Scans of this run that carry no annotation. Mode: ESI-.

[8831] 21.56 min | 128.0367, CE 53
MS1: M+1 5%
'54.0939': 240; '55.8408': 240; '59.2765': 225; '65.2485': 274; '68.7254': 277; '84.9438': 999;
'95.9711': 278

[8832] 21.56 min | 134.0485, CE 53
'91.9892': 396; '91.9941': 235; '107.0375': 425; '134.0489': 999

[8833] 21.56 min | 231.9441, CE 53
'61.9883': 999; '83.0465': 70; '91.9917': 92; '147.9674': 102

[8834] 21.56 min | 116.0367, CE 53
'66.3547': 761; '91.9895': 999; '110.7881': 866; '110.8498': 942; '112.6305': 840

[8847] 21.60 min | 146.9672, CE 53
'61.9884': 999

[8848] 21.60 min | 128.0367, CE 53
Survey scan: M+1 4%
'69.3877': 46; '71.2846': 45; '76.9214': 50; '77.6839': 42; '82.5757': 44; '96.8218': 56;
'101.0807': 62; '113.8201': 49; '126.5056': 50; '128.0369': 999

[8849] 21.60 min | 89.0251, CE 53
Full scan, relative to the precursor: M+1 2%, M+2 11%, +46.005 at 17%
'50.3580': 19; '52.7005': 22; '53.9490': 23; '63.9331': 23; '74.1637': 25; '84.2999': 21;
'89.0252': 999

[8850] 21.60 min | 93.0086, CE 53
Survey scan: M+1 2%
'73.6035': 801; '83.0148': 999

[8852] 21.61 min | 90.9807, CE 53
'62.3585': 999; '85.5998': 886

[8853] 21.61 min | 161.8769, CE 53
'91.9891': 242; '143.8663': 999; '143.8774': 244; '161.8768': 735

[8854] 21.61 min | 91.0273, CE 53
'53.0313': 993; '54.2434': 873; '60.6803': 858; '63.4998': 861; '70.3441': 926; '80.1671': 999;
'81.5475': 963

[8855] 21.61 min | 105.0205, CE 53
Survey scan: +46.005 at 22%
'59.0138': 999; '67.0637': 81; '70.1579': 76; '70.5857': 73; '80.9811': 85; '87.7805': 104

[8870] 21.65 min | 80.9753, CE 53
'52.3259': 806; '53.9306': 776; '67.6242': 999; '68.7255': 962

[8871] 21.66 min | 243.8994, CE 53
'59.0675': 63; '61.9884': 999; '77.0443': 65; '91.9927': 96

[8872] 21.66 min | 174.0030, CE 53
'61.0248': 79; '61.9884': 999; '71.9778': 95; '90.9620': 93; '97.0314': 92

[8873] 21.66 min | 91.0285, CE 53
'67.2130': 999; '79.1604': 977

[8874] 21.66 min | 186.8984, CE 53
'56.9410': 52; '61.9883': 999; '91.9925': 85; '122.8957': 286; '144.8452': 63; '186.8996': 85

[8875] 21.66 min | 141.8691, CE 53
'54.4910': 767; '57.6827': 778; '60.2201': 889; '65.7005': 823; '68.2761': 756; '72.5892': 874;
'123.3549': 999

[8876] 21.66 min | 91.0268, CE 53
'56.1904': 871; '57.5173': 911; '58.9276': 915; '66.1883': 977; '68.1923': 999; '71.3623': 957

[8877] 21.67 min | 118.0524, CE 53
'51.4845': 509; '74.0253': 999; '79.1602': 515; '91.9889': 731; '107.7830': 646

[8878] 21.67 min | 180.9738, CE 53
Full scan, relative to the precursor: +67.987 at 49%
'56.1840': 390; '58.8544': 384; '59.9347': 387; '79.2778': 490; '79.5102': 446; '80.6429': 530;
'91.9897': 999

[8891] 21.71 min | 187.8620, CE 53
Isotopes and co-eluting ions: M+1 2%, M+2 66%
'61.9883': 999; '141.8695': 609; '159.8801': 404; '187.8623': 59

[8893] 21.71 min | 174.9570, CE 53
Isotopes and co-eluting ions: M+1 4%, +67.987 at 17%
'90.9722': 495; '91.9890': 181; '118.9674': 999; '146.9624': 623

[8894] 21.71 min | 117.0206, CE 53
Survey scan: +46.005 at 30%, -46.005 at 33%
'73.0299': 999; '86.0814': 315; '91.9910': 527; '99.9266': 507; '104.0981': 306

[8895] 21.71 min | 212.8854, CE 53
'57.9760': 124; '61.9884': 616; '120.9005': 999; '126.9784': 177

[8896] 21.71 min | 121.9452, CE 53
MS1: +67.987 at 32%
'51.1098': 133; '59.1746': 191; '61.9883': 999; '66.1715': 141; '69.6358': 155; '71.5043': 147;
'76.7597': 163; '77.3563': 151; '78.1242': 159; '94.0309': 329

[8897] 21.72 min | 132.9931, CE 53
'68.9959': 999; '91.9879': 364; '91.9930': 361

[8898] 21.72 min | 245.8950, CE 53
'59.0266': 20; '61.9883': 999; '73.9239': 23; '118.8879': 25

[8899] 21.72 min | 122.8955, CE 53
'53.9077': 519; '61.3718': 632; '89.6782': 612; '91.8460': 593; '91.9902': 999; '97.6384': 731;
'100.8458': 786

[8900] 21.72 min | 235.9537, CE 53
'61.9883': 999; '63.0226': 107; '91.9903': 185; '100.9009': 122

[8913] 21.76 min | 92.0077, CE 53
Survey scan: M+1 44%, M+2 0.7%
'52.2506': 999; '63.8905': 973; '64.1591': 970

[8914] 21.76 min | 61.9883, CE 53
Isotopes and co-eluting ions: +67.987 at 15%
'61.9884': 999

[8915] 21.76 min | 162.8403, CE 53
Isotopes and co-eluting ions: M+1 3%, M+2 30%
'61.9885': 172; '69.0642': 31; '91.9928': 69; '162.8406': 999

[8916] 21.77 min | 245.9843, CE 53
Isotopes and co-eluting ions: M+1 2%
'51.2445': 16; '58.1413': 19; '61.9884': 999; '77.1463': 17; '152.0278': 22; '157.3043': 20;
'239.2676': 22; '239.5751': 22

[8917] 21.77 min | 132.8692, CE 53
'68.9959': 567; '71.9955': 124; '78.0891': 131; '132.8694': 999

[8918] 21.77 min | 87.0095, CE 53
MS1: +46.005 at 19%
'51.9394': 999; '59.0893': 756; '59.5811': 747

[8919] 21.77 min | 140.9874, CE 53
'52.7128': 999; '52.9319': 890; '60.0189': 899; '78.5842': 966

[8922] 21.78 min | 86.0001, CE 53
'62.4642': 501; '64.2484': 448; '81.3186': 489; '86.0003': 999

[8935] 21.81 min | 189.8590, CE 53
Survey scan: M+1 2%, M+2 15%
'61.9883': 999; '91.9933': 11; '143.8666': 651; '161.8772': 383; '189.8590': 61

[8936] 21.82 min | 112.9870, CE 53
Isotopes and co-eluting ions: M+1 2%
'50.9686': 12; '52.9056': 12; '68.9959': 999; '91.9905': 33; '112.9870': 18

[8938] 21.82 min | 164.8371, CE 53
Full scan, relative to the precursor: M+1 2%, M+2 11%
'60.6588': 102; '79.0368': 100; '79.3482': 97; '83.3629': 94; '91.9924': 201; '160.4427': 113;
'164.8374': 999

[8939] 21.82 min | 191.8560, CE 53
'61.9883': 999; '144.0373': 51; '145.8639': 389; '163.8742': 312

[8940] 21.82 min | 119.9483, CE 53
'61.9883': 999; '87.4075': 44; '91.0413': 43; '91.9902': 67; '97.6572': 46; '103.4883': 57

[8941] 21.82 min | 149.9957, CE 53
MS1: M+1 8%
'50.8719': 824; '52.4845': 730; '66.3033': 833; '82.4418': 803; '84.9164': 770; '86.7185': 842;
'88.5244': 999; '149.9954': 906

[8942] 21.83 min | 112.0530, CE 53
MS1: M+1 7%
'54.8010': 103; '55.8416': 87; '58.0545': 99; '68.3909': 111; '74.8887': 105; '98.4609': 107;
'112.0532': 999

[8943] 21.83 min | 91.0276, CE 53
'55.7623': 880; '65.8463': 738; '68.6195': 806; '69.9778': 999; '75.5108': 892; '79.9054': 975;
'84.2867': 898; '86.0880': 906

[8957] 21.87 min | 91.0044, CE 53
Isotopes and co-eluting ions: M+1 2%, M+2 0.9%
'52.7925': 999

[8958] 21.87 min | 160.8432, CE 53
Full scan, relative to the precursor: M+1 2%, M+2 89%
'53.6291': 32; '55.5625': 31; '57.1095': 40; '60.5379': 36; '69.8505': 37; '73.2484': 36;
'75.7810': 34; '91.9915': 49; '93.4261': 35; '160.8433': 999

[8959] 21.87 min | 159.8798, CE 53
'61.9883': 998; '91.9907': 291; '141.8693': 999; '143.9997': 215; '159.8801': 891

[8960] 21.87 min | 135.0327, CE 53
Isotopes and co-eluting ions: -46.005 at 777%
'56.0268': 96; '65.0146': 376; '66.0100': 178; '66.0949': 82; '74.9411': 93; '89.0252': 292;
'92.0262': 999; '104.1231': 111; '135.0329': 564

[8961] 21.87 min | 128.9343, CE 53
'55.3090': 155; '57.3897': 148; '58.4219': 158; '58.9189': 156; '59.6385': 139; '75.5960': 157;
'84.9435': 999; '96.3548': 178

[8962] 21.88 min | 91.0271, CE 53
'67.1650': 868; '68.9918': 997; '87.9613': 999

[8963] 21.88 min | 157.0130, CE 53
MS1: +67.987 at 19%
'52.2875': 334; '54.1675': 350; '57.5868': 366; '80.2449': 328; '82.5351': 396; '89.0253': 999;
'91.9911': 893; '92.5505': 357; '114.1234': 372; '132.2561': 396

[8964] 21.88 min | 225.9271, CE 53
'55.0834': 77; '60.8868': 91; '60.9373': 102; '61.9883': 999; '91.9919': 194; '121.1188': 110;
'150.0975': 111

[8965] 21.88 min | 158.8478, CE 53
'59.1525': 779; '63.7436': 663; '89.2689': 659; '91.9894': 994; '120.4153': 711; '158.8477': 999

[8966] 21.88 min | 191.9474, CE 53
'61.9884': 999; '69.9810': 44; '91.9895': 63; '107.8626': 45; '113.8676': 53; '131.0178': 51;
'145.8636': 406; '163.8747': 271

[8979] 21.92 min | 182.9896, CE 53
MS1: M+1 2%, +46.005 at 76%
'68.9959': 999; '112.9871': 230

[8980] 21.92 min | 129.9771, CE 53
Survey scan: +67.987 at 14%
'52.8738': 22; '55.8665': 22; '57.6540': 22; '57.9760': 23; '61.9884': 999; '66.7761': 25;
'72.7355': 23; '76.5356': 30; '78.7425': 22; '88.0411': 28

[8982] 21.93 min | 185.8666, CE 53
'61.9884': 999; '83.8978': 122; '88.9917': 110; '91.9888': 163; '122.9967': 123; '128.1295': 133;
'139.8743': 544; '157.8844': 345; '169.9627': 118

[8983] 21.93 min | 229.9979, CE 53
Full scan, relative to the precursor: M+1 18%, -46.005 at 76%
'67.9865': 82; '68.9959': 999; '69.9995': 351; '86.0606': 82; '91.9919': 150; '106.9082': 103;
'113.9903': 157; '150.8438': 99; '184.0880': 105; '202.9107': 113

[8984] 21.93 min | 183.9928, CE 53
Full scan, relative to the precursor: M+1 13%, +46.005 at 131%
'57.9757': 164; '68.9959': 999; '69.9993': 340; '90.9048': 96; '91.9902': 111; '110.9742': 100;
'113.9902': 247

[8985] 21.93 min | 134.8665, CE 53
'65.0148': 466; '65.9280': 108; '89.0254': 451; '91.9924': 226; '92.0263': 999; '97.8721': 118;
'134.8670': 901

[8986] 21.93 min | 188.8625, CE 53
'57.0651': 108; '61.9884': 999; '160.8817': 175; '177.9187': 143

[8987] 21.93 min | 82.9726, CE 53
'80.9546': 999

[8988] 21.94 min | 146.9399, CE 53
'61.9884': 999

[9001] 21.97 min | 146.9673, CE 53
'61.9884': 999

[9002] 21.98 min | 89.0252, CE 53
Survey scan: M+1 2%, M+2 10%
'51.2441': 21; '52.3518': 18; '58.2500': 22; '71.0144': 41; '72.7679': 24; '81.4000': 27;
'89.0251': 999

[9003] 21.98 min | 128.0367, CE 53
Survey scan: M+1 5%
'61.0887': 43; '62.0077': 44; '68.9999': 44; '79.1020': 46; '98.9434': 43; '98.9810': 48;
'106.8760': 43; '123.9490': 57; '124.0343': 43; '128.0368': 999

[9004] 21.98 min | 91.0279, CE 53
'50.5887': 729; '50.5912': 865; '52.8147': 743; '53.3648': 716; '58.3257': 811; '63.2893': 787;
'66.7870': 702; '74.2055': 871; '74.9578': 731; '86.7098': 999

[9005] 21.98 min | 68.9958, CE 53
'56.4140': 882; '56.6156': 914; '56.8285': 999; '59.6281': 908

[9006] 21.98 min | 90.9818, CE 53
'51.4963': 800; '60.0537': 999; '73.1643': 891; '74.8003': 866

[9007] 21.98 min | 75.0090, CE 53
'53.2665': 113; '54.3652': 145; '55.0202': 109; '65.3614': 111; '69.6123': 158; '75.0089': 999

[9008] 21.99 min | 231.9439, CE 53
'61.9885': 999; '82.0448': 67; '93.9033': 84; '99.9269': 150; '106.0866': 73; '217.1967': 74

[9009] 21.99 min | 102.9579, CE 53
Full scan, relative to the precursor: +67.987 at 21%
'50.5334': 691; '61.9883': 793; '69.7505': 840; '71.0702': 774; '77.5293': 887; '91.9915': 999;
'93.6344': 759; '98.2460': 754; '100.6591': 869

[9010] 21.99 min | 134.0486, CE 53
'59.0360': 254; '91.9924': 497; '92.0260': 383; '107.0379': 559; '134.0484': 999

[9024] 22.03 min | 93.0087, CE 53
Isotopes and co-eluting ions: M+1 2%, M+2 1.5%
'55.7494': 870; '60.9434': 795; '61.4780': 754; '63.1363': 999; '64.5768': 758; '71.5456': 728;
'75.3967': 935; '76.2095': 887

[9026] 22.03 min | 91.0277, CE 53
'67.0581': 854; '74.7799': 937; '87.4284': 999

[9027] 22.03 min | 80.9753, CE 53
'56.2083': 999; '66.9025': 972

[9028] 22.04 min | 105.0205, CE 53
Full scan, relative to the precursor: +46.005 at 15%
'53.2658': 105; '53.5063': 113; '59.0138': 999; '78.5956': 115; '84.2479': 113; '85.7328': 103;
'91.9935': 187; '101.7826': 106

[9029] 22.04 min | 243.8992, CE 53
'61.9883': 999; '70.2493': 58; '91.9901': 69; '100.9319': 57; '102.4167': 61; '163.2367': 63

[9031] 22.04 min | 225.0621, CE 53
'58.0053': 361; '61.9884': 999; '87.9263': 663; '104.9297': 708; '123.8708': 381; '204.1093': 410;
'216.1680': 500

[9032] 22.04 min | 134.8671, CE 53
'65.0147': 547; '66.0101': 210; '89.0251': 296; '92.0263': 999; '134.8667': 826

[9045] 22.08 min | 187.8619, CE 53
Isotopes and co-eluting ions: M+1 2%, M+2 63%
'61.9884': 999; '91.9922': 14; '141.8695': 606; '159.8801': 419; '187.8622': 61

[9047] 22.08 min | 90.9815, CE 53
'53.2179': 859; '62.9840': 972; '74.0904': 999; '75.4831': 972

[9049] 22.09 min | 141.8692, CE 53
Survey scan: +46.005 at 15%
'53.2072': 711; '56.6621': 630; '59.4717': 630; '73.8318': 831; '84.7415': 999; '88.8686': 829;
'95.8856': 850; '100.0051': 865; '101.3612': 854

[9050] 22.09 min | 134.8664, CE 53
'65.0147': 445; '66.0101': 210; '89.0252': 355; '91.9891': 128; '92.0264': 999; '134.8670': 586

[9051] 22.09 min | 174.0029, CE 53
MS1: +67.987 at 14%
'61.9884': 999; '91.9921': 142; '94.9565': 88; '100.9173': 107; '157.0740': 109

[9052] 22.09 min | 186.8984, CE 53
'61.9883': 999; '65.8985': 67; '88.0127': 80; '122.8957': 369; '141.9357': 65

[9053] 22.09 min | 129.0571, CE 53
'62.9332': 243; '71.0919': 227; '84.9439': 999; '91.9921': 493; '99.9557': 278

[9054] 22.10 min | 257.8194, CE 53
'58.8976': 440; '89.9844': 508; '91.9923': 999; '133.0500': 503; '201.1516': 549; '217.2324': 540;
'219.8483': 619

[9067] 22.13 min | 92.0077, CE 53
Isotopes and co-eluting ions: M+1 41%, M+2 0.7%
'51.8193': 999

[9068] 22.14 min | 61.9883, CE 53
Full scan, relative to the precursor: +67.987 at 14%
'61.9884': 999

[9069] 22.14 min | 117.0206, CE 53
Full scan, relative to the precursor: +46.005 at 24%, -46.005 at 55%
'50.3439': 175; '51.0869': 175; '56.1002': 180; '63.5998': 201; '73.0299': 999; '84.2067': 196;
'86.7157': 207; '91.9903': 281

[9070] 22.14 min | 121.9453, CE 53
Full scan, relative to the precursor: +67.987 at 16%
'61.9883': 999; '64.0822': 87; '65.0607': 102; '91.9899': 169; '94.0308': 129

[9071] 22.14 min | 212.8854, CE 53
'61.9884': 999; '91.9913': 197; '120.9008': 688; '130.1515': 176

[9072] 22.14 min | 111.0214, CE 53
'50.4049': 351; '60.0873': 451; '67.7168': 602; '91.9920': 999; '111.0208': 743

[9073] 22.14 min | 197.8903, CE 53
'50.4345': 73; '61.7262': 75; '61.9883': 999; '64.8461': 76; '73.9524': 93; '87.6697': 84;
'89.4957': 88; '96.1779': 99; '115.1823': 82

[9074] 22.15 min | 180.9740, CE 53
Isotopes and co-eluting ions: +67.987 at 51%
'57.9919': 623; '64.0410': 729; '66.9711': 654; '92.9209': 999; '131.0567': 992

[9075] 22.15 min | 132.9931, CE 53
'68.9961': 999; '82.9165': 380; '91.9917': 368; '98.9259': 309; '112.9871': 514; '116.1296': 344

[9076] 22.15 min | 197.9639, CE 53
'61.9884': 999; '91.9889': 97; '91.9938': 109; '108.0390': 81; '140.1102': 78; '142.1124': 87;
'145.8984': 87

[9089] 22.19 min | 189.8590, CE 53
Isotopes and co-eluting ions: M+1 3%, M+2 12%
'61.9884': 999; '75.0239': 11; '113.9205': 11; '140.1667': 11; '143.8665': 666; '152.8517': 11;
'161.8771': 431; '166.1056': 11; '189.8589': 58

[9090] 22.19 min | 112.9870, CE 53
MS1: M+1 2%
'68.9959': 999; '75.1106': 14; '84.9671': 16; '91.9917': 34; '112.9870': 29

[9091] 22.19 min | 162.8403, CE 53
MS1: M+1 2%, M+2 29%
'61.9884': 116; '70.8901': 36; '91.9909': 73; '162.8405': 999

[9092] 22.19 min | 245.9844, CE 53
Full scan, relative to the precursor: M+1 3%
'61.9884': 999; '80.8235': 17; '85.7597': 21; '86.1773': 20; '131.6914': 24

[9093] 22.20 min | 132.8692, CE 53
'61.7690': 184; '68.9959': 544; '74.2267': 158; '106.4308': 162; '132.8696': 999

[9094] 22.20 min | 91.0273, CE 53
'62.3838': 713; '64.9408': 817; '65.6164': 792; '69.6801': 947; '73.6846': 999; '88.9093': 965

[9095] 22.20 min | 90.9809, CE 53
'81.8222': 979; '84.3542': 999

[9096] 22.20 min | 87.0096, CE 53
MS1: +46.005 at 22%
'55.5598': 861; '60.9334': 877; '87.0093': 999

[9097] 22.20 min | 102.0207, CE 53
'52.9424': 667; '54.5718': 859; '57.2854': 729; '60.9736': 860; '64.0987': 836; '64.2335': 871;
'91.9930': 921; '99.7388': 999

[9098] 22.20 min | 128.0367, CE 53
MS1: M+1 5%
'61.7699': 160; '63.5459': 155; '64.3693': 166; '70.0750': 202; '70.1848': 170; '74.3496': 173;
'84.9437': 999; '101.0097': 193; '120.4001': 166

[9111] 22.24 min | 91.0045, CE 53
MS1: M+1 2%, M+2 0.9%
'50.0356': 700; '51.3881': 709; '58.4341': 999

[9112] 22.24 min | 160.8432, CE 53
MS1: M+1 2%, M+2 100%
'56.0603': 27; '56.9574': 26; '91.9905': 71; '124.0398': 33; '160.8435': 999

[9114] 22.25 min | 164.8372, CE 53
'64.0473': 155; '72.9075': 151; '91.9889': 170; '131.0101': 169; '132.0771': 176; '164.8377': 999

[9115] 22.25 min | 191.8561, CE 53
'56.1570': 48; '60.1283': 50; '61.9884': 999; '69.7941': 41; '72.7423': 47; '103.1958': 53;
'134.3020': 49; '145.8639': 405; '163.8742': 276

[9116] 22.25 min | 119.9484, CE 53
'50.3403': 35; '51.7396': 35; '57.7956': 35; '61.9883': 999; '71.3679': 35; '90.4397': 36;
'91.9915': 40; '107.5099': 44

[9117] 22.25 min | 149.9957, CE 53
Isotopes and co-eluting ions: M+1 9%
'50.8219': 602; '54.8157': 661; '55.6407': 610; '64.6228': 691; '77.1476': 769; '81.0418': 676;
'93.2085': 898; '140.1786': 878; '141.3036': 999

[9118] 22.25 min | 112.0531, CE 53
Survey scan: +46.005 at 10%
'51.3041': 167; '56.6413': 179; '71.0410': 190; '86.3414': 215; '102.6722': 225; '112.0532': 999

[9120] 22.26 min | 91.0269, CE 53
'53.9164': 859; '57.3469': 999; '59.1579': 771

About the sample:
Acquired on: Thermo Q Exactive Orbitrap
Sample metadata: run type: blank
Study: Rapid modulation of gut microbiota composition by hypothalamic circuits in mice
